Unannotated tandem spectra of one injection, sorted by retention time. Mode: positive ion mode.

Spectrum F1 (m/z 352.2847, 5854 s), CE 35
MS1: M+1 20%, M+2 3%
S (30-100%): 263.2617; 306.3123; 245.2721 | M (10-30%): 334.3242 | W (0-10%): 268.2879; 189.1382; 242.2194; 256.1800

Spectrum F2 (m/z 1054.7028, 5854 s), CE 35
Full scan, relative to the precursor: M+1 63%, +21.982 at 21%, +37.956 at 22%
S (30-100%): 1036.7703; 702.3771; 1036.1237; 441.2644; 686.5444; 922.1753 | M (10-30%): 877.5146; 352.2238; 684.5604; 368.1898

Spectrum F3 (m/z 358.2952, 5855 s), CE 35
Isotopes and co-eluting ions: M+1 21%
S (30-100%): 340.2884; 120.0011 | W (0-10%): 312.2244

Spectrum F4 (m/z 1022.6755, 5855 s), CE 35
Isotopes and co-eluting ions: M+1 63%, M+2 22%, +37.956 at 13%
S (30-100%): 685.5007; 1004.5962 | M (10-30%): 891.5327; 794.6340; 554.3743; 863.4908; 582.3013; 909.4652; 681.4219; 873.5052

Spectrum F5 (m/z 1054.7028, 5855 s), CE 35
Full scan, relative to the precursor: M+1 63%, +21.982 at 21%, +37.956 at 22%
S (30-100%): 1037.8948; 1021.4652; 811.4583; 597.5522; 555.5143; 660.2782; 641.3896 | M (10-30%): 600.6887; 586.2084; 730.0425

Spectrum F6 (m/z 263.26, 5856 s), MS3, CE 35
S (30-100%): 245.1857 | W (0-10%): 149.0195; 165.2192; 163.2384; 175.0058; 95.0718; 119.1043; 203.1877; 109.0803; 179.1645

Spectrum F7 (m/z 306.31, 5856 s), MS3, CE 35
S (30-100%): 222.2795; 236.0908; 288.3569; 238.1762; 208.1073; 180.2684; 198.1412; 230.8621; 113.7091; 289.1746

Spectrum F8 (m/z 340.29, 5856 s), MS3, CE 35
S (30-100%): 294.3109; 322.2920; 312.3551 | W (0-10%): 238.7352; 239.3378; 101.9176

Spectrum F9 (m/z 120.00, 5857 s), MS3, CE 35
S (30-100%): 101.9392 | M (10-30%): 73.8577

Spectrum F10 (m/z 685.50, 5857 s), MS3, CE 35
S (30-100%): 554.2888; 441.2188; 423.2338; 455.3104; 536.4160; 667.4979; 508.3053 | M (10-30%): 526.3909; 395.1269; 328.3455

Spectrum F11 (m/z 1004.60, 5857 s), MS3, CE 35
S (30-100%): 891.4821; 667.4240; 873.4471; 845.4332; 645.1531; 554.2629; 986.5913 | M (10-30%): 546.4014; 663.2784; 760.6877

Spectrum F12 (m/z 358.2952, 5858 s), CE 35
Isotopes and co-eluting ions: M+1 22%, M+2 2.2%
S (30-100%): 340.2559; 120.0322 | W (0-10%): 312.3462; 322.2622

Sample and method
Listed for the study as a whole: food metagenome, blank sample
Instrument: LTQ-FT (Thermo Fisher Scientific)
This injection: food: Natto; organism: food metagenome
Project: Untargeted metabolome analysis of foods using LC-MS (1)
